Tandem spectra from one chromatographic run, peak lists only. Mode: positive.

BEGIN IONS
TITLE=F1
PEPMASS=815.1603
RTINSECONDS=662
151.1347 57
199.1046 59
226.9512 65
265.1706 46
310.1648 43
336.9417 50
362.9243 63
385.2328 54
455.3100 60
474.8975 66
511.3453 45
529.0303 47
542.9254 48
543.9897 50
592.8202 44
619.4329 45
812.5797 50
813.5374 100
END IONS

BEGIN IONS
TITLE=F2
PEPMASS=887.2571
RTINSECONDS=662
158.9682 8
225.1198 8
226.9515 22
265.9587 11
294.9472 7
362.9234 8
385.1716 8
430.9118 11
441.2968 7
455.3109 100
456.3128 43
457.3121 13
471.2873 8
480.3433 7
481.2598 7
498.9055 8
527.7904 9
815.4915 9
END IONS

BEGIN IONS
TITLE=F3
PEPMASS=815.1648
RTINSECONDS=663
130.1612 34
177.1236 29
226.9519 100
265.9649 31
291.2314 30
333.9617 29
394.3209 29
427.3132 29
459.8578 26
472.9088 35
473.3226 31
498.8985 36
508.9296 28
536.2587 29
540.8961 42
610.8155 27
749.9704 28
811.5688 51
END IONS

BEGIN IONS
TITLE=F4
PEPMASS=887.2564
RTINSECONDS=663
155.1502 8
184.8887 8
226.9505 18
229.1223 7
233.1467 8
238.9290 9
378.9182 8
430.9249 11
441.2946 10
455.3137 100
456.3162 34
457.8369 7
494.5598 7
498.9076 17
572.3972 7
739.6663 8
771.8483 8
850.2740 7
END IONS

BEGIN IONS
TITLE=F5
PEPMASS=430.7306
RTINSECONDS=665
136.1182 6
141.1636 6
149.0254 10
158.9648 20
186.1113 7
206.1859 6
226.9523 100
227.9640 8
245.0687 6
275.1654 6
294.9435 5
311.3034 5
346.1465 5
363.2419 5
390.3394 6
428.2469 8
428.2875 7
429.1707 10
END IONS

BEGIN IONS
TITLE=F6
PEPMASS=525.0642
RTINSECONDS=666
108.0797 15
184.8902 19
226.9522 18
240.2624 15
255.2862 15
320.8595 15
321.1273 15
341.1831 16
388.8520 17
455.3117 29
456.3067 36
456.8251 17
460.1642 17
505.3205 24
518.3379 16
522.3120 23
522.5936 100
523.2456 18
END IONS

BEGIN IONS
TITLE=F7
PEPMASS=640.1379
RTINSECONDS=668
122.0971 67
129.9884 66
150.1458 67
226.9589 78
226.9878 62
239.1407 53
242.9353 52
311.2964 56
312.3147 55
337.1291 55
362.9223 84
364.9408 54
369.9019 52
401.9336 52
569.3031 100
637.3690 80
637.4469 83
638.3994 61
END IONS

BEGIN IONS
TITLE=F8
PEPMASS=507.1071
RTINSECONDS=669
129.9883 34
155.0654 37
184.9016 34
215.1720 32
226.9541 31
230.1622 31
270.3156 35
282.3359 40
303.1774 34
304.9891 32
372.1751 36
437.2343 58
438.2353 75
441.3012 100
469.3340 31
504.8124 32
505.3421 48
505.4608 35
END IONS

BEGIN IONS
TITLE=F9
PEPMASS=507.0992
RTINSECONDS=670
236.8931 38
251.9075 37
284.2946 39
313.3708 42
373.0898 38
412.2815 39
428.2920 35
428.3456 37
437.2379 77
441.3033 100
452.4941 33
452.7990 36
459.2144 49
461.4245 33
470.3306 42
504.3232 45
505.3013 52
505.5157 64
END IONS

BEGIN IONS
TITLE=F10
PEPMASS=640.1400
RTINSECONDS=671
90.9831 49
160.9673 39
182.8964 54
226.9553 70
240.9447 46
266.1479 48
273.1320 59
285.8922 40
288.1447 41
301.2159 41
363.9316 41
447.8995 43
569.3016 100
570.3068 43
573.3344 41
598.8805 41
620.6818 44
637.2585 40
END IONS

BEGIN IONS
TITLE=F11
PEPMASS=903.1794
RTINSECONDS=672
131.0782 8
132.9901 10
158.9631 11
161.0134 8
226.9533 100
265.9624 12
339.1361 8
362.9283 14
402.9647 9
456.8446 8
545.0432 8
566.8968 25
634.8747 12
702.8679 17
770.8499 12
838.8550 9
871.0972 8
899.7489 9
END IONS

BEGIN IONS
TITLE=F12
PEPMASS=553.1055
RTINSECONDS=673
172.0745 6
216.0934 3
262.0958 3
276.1608 3
297.0652 4
363.9366 5
371.2249 5
430.9177 6
497.2809 100
498.2820 41
499.2878 8
500.2810 4
508.5481 4
549.4799 4
550.5658 5
550.6264 8
551.2330 4
551.3522 54
END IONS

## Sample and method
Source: Cyanobacteria
MS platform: maXis
Preparation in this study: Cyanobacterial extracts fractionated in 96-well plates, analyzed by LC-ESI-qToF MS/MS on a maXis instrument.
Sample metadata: method: LC-ESI-qToF MS/MS, maXis
Dataset: Cyanobacteria
Repository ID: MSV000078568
